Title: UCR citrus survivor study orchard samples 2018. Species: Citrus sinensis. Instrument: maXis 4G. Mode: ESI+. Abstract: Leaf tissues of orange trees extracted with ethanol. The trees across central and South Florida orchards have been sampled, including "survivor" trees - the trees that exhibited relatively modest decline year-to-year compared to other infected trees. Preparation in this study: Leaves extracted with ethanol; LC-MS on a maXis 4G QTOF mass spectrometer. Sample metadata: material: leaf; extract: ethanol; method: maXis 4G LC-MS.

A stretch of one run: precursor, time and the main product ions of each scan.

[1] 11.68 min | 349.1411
strong (>30%): 349.1439
medium (5-30%): 106.0716 124.0440 157.0732 176.0886 206.0554 226.0314 289.1578 305.2076 347.1425

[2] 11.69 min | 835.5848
strong (>30%): 671.5340 835.5847
medium (5-30%): 573.4938 574.4907 672.5444 832.5868 833.4687 833.5604 833.6533
weak (<5%): 588.4711

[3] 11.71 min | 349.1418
strong (>30%): 349.1443
medium (5-30%): 121.0985 133.0657 141.0171 179.1372 181.0871 181.1498 234.1515 317.3198 347.2536

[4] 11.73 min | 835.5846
strong (>30%): 671.5367 835.5847
medium (5-30%): 573.4904 574.4875 672.5474 833.5762
weak (<5%): 313.2819 575.4915 577.5167 673.5393

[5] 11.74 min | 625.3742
strong (>30%): 623.3240 625.3745
medium (5-30%): 435.2176 497.4197 498.4327 549.2941 578.2930 622.3112
weak (<5%): 407.2225 550.2919

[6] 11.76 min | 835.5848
strong (>30%): 671.5425 672.5412 835.5856
medium (5-30%): 187.0345 573.4849 574.4933 577.5034 673.5430 833.5703
weak (<5%): 93.0679

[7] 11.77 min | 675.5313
strong (>30%): 675.5321
medium (5-30%): 109.0993 349.1399 503.2399 549.4698 552.5002 553.5082 672.4903 673.5048
weak (<5%): 620.5500

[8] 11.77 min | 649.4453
strong (>30%): 649.4456
medium (5-30%): 315.1874 316.2024 319.1945 323.1440 645.4664 646.4166 646.4734 647.3177 647.4872

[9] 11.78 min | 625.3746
strong (>30%): 625.3764
medium (5-30%): 335.2585 497.4115 609.4561 622.3094 623.3218
weak (<5%): 349.2406 498.4142 610.4710 622.0250

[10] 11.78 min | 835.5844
strong (>30%): 573.4888 671.5379 835.5878
medium (5-30%): 574.4877 672.5408 833.5654
weak (<5%): 95.0841 209.0796 239.2350 673.5644

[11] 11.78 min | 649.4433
strong (>30%): 649.4435
medium (5-30%): 145.1032 151.1457 209.0844 315.1938 322.1321 371.2203 632.2866 646.4859 647.4877

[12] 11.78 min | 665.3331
strong (>30%): 665.3344
medium (5-30%): 335.1522 441.3109 475.2480 517.2234 563.2612 576.2803 591.2607 636.3011 637.2993

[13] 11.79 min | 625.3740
strong (>30%): 625.3763
medium (5-30%): 497.4155 622.3062 623.3297
weak (<5%): 97.1030 245.1167 311.2929 550.2747 623.2815 623.4230

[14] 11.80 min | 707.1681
strong (>30%): 707.1694
weak (<5%): 207.9160 225.0507 237.1091 301.0580 355.0665 423.1583 578.5265 705.2150 705.3726

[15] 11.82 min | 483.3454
strong (>30%): 483.3512
medium (5-30%): 123.0438 125.1327 145.0299 237.1099 249.1130 251.0893 279.2323 307.1517 481.2520

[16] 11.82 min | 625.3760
strong (>30%): 625.3738
medium (5-30%): 110.0334 335.2553 497.4242 622.0226 622.3222 623.2850 623.3353 623.4786
weak (<5%): 179.1830

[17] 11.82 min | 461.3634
strong (>30%): 81.0693 99.1191 121.1029 139.0710 179.0714 223.0614 253.1513 401.3382 459.2160 461.3575

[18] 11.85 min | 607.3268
strong (>30%): 561.2861 607.3290
medium (5-30%): 419.2244 423.3619 433.2419 447.2153 449.2359 450.2312 461.2296 562.2876

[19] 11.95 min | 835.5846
strong (>30%): 671.5356 672.5417 835.5855
medium (5-30%): 187.0373 335.2611 653.5338 673.5440 833.5751
weak (<5%): 573.4854 613.4796

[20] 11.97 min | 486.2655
strong (>30%): 310.1015 323.1098 358.1466 359.1427
medium (5-30%): 97.0291 188.9725 324.1028 335.1518 457.3182 483.3357

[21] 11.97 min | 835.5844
strong (>30%): 671.5383 835.5843
medium (5-30%): 187.0363 672.5431 673.5468 833.5624
weak (<5%): 573.4844 653.5171 674.5386 833.4158

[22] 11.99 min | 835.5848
strong (>30%): 671.5386 672.5413 835.5834
medium (5-30%): 187.0336 573.4875 574.4954 673.5444 833.5729
weak (<5%): 653.5231 671.4712

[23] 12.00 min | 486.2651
strong (>30%): 81.0698 85.0262 127.0382 193.0834 201.0920 259.0991 310.0969 335.1522 358.1457 483.2168

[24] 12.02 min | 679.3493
strong (>30%): 552.4990 676.5306 679.3539
medium (5-30%): 476.2264 553.4965 577.2698 650.3063 651.3181 675.5331 677.5459

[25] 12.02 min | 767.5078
strong (>30%): 603.4611 767.5085
medium (5-30%): 291.1932 455.2453 511.2763 604.4603 764.5940
weak (<5%): 339.1792 347.2263 605.4507

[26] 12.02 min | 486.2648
strong (>30%): 137.0573 176.9647 208.0352 259.0931 310.1013 313.2749 332.1575 345.9742 358.1458 467.3479

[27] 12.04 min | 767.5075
strong (>30%): 179.0011 603.4599 767.5046
medium (5-30%): 151.0743 323.2598 455.2393 512.2640 604.4721 765.5234 765.6038

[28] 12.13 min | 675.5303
strong (>30%): 675.5316
medium (5-30%): 194.0881 349.1501 401.1875 552.4981 553.5032 657.5098 672.5543 673.3098 673.5085

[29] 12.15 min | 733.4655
strong (>30%): 137.0585 277.1808 589.4514 590.4573 607.4547
medium (5-30%): 241.1619 249.1874 313.2706 608.4604 731.5588

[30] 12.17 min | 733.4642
strong (>30%): 137.0596 277.1813 589.4454 590.4519
medium (5-30%): 203.1773 221.1928 231.1778 278.1825 313.2716 607.4600

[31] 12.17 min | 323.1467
strong (>30%): 281.0801 323.1469
medium (5-30%): 168.0593 211.0769 213.0545 241.0493 255.0685 281.0172 285.1108 297.1115

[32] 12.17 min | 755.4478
strong (>30%): 629.4380 755.4505
medium (5-30%): 137.0616 177.0562 313.2714 337.1671 373.1946 573.4952 630.4367
weak (<5%): 631.4446

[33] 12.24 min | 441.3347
strong (>30%): 441.3376
medium (5-30%): 95.0846 165.0920 175.0392 193.0517 251.1309 279.1975 335.1320 375.2307 439.1945

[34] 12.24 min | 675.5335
strong (>30%): 675.5349
medium (5-30%): 552.4993 657.5308 658.5318 673.5311
weak (<5%): 123.0461 551.4964 672.5654 673.3425 673.4367

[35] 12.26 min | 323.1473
strong (>30%): 239.0701 281.0786 282.0815 297.1107 323.1470
medium (5-30%): 155.0875 227.0723 241.0478 255.0649 311.1292

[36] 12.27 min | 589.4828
strong (>30%): 309.3243 310.3117 311.2613 311.3091 335.2605 571.4741 587.4758 589.4871
medium (5-30%): 109.0710 327.3342

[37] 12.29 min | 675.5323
strong (>30%): 675.5336
medium (5-30%): 165.0500 165.0894 349.1334 479.3548 657.5251 658.5325 673.5073
weak (<5%): 335.2120 552.4950

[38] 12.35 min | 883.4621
strong (>30%): 605.2380 883.4604
medium (5-30%): 270.9863 323.1943 329.0261 606.2372 607.2356
weak (<5%): 288.9932 437.2014 836.4807

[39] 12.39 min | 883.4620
strong (>30%): 883.4605
medium (5-30%): 329.0256 605.2384 606.2370
weak (<5%): 198.9647 270.9836 288.9970 323.1925 437.1964 607.2327

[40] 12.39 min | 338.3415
strong (>30%): 338.3447
medium (5-30%): 83.0849 95.0829 97.1024 109.1025 163.1509 303.3090 319.1801 321.3115 336.2196

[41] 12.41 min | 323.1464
strong (>30%): 281.0776 297.1111 323.1480
medium (5-30%): 95.0830 182.0702 203.0353 213.0500 239.0681 271.0941 282.0798

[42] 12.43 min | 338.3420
strong (>30%): 321.3212 338.3436
medium (5-30%): 81.0688 83.0857 97.1032 109.0628 109.0997 125.0936 163.1502 173.0955

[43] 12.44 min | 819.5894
strong (>30%): 819.5908
weak (<5%): 116.0720 137.0606 170.1008 171.1173 187.1543 575.5048 801.5662 816.5742 817.5693

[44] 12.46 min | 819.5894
strong (>30%): 819.5915
weak (<5%): 116.0703 123.0388 443.2245 519.2853 801.5839 815.4270 815.5461 816.5363 817.5586

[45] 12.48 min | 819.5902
strong (>30%): 819.5907
weak (<5%): 116.0716 151.0732 177.1335 393.2027 519.2950 574.4823 801.5981 802.5797 815.6320

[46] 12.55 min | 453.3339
strong (>30%): 187.0367 453.3361
weak (<5%): 123.0426 188.0356 205.0445 253.1039 285.1002 294.1143 423.7673 451.1907

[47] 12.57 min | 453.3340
strong (>30%): 187.0368 453.3340
weak (<5%): 177.0887 188.0424 189.0457 197.0815 259.0938 436.4150 451.1764 451.2231

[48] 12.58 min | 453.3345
strong (>30%): 187.0367 453.3351
medium (5-30%): 188.0401
weak (<5%): 205.0455 451.2278 451.2664

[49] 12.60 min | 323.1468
strong (>30%): 281.0807 323.1458
medium (5-30%): 229.0462 241.0477 243.0638 271.0970 297.1121 321.1355 321.1700 321.2392

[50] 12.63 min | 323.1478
strong (>30%): 323.1484
medium (5-30%): 211.0791 227.0601 241.0493 253.0831 255.0638 271.0976 281.0801 311.1274 321.2385

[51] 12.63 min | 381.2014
strong (>30%): 313.1425
medium (5-30%): 95.0845 215.0324 245.0849 257.0841 271.0959 321.0993 379.1630 379.2160 379.2695

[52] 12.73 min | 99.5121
strong (>30%): 88.0041 97.0090
medium (5-30%): 78.9985 79.9948 83.9947 84.9951 89.0008 93.0026 98.0070
weak (<5%): 78.9822

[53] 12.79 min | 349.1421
strong (>30%): 349.1441
medium (5-30%): 123.0446 140.0754 179.1451 323.0514 347.1774
weak (<5%): 93.0709 219.0688 228.0826 293.1365

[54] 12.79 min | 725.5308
strong (>30%): 707.5236 723.4935 725.5335
medium (5-30%): 148.9980 371.2585 597.4911 599.5103 601.5189 708.5223 722.4781

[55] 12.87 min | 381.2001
strong (>30%): 313.1451
medium (5-30%): 209.0781 209.1002 215.0394 257.0798 271.0935 295.1467 314.1444 379.1721 379.2123

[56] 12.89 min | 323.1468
strong (>30%): 323.1497
medium (5-30%): 123.0443 183.0834 239.0688 261.8923 279.9120 281.0773 297.1125 321.1575 321.1994

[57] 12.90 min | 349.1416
strong (>30%): 349.1436
medium (5-30%): 123.0433 162.9934 299.9399 347.1847 347.2464
weak (<5%): 80.9483 127.0441 193.0913 291.1538

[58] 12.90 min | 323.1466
strong (>30%): 281.0790 323.1487
medium (5-30%): 241.0500 255.0633 265.1044 271.0934 282.0807 297.1142 321.1291 321.1604

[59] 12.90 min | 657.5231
strong (>30%): 657.5193
medium (5-30%): 139.0726 283.1155 338.1383 587.5470 601.4971 643.4956 655.3222 655.3723 655.5902

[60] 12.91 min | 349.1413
strong (>30%): 349.1431
medium (5-30%): 123.0389
weak (<5%): 116.0576 205.0808 207.1049 229.0683 233.1108 277.1416 347.1114 347.1438
